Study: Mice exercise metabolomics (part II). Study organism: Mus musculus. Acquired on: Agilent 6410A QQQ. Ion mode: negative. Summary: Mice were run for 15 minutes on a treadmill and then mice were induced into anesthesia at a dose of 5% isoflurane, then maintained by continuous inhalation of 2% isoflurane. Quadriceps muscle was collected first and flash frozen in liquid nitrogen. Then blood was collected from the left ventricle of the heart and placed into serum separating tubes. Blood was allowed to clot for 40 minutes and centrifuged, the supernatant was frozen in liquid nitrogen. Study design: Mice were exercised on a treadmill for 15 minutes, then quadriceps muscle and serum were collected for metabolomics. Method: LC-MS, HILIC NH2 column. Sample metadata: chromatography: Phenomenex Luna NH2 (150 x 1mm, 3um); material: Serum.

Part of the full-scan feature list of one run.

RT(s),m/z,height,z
147,171.103,8.7e2,-
147,129.055,8.5e2,-
147,581.958,8.2e2,-
147,143.071,7.7e2,-
147,87.009,7.5e2,-
148,116.928,1.7e3,-
148,827.987,1.5e3,-
148,293.177,1.3e3,-
148,241.107,1.3e3,-
148,388.823,1.2e3,-
148,485.218,1.2e3,-
148,352.856,1.1e3,-
148,896.018,1.0e3,1
148,429.193,9.6e2,-
148,439.184,9.4e2,-
148,307.193,8.5e2,-
148,138.021,8.2e2,-
148,994.024,7.9e2,-
148,1008.032,7.2e2,-
149,501.218,1.6e3,-
149,391.194,1.5e3,-
149,333.159,1.5e3,-
149,113.061,1.5e3,-
149,427.176,1.5e3,-
149,421.206,1.3e3,-
149,155.071,1.3e3,-
149,285.174,1.2e3,-
149,559.259,1.2e3,-
149,449.226,1.1e3,-
149,447.218,1.1e3,-
149,373.179,1.1e3,-
149,403.198,1.1e3,-
149,543.259,1.1e3,-
149,431.200,1.0e3,-
149,445.202,1.0e3,-
149,525.254,1.0e3,-
149,459.209,9.6e2,-
149,561.260,9.5e2,-
149,555.260,9.5e2,-
149,531.247,9.5e2,-
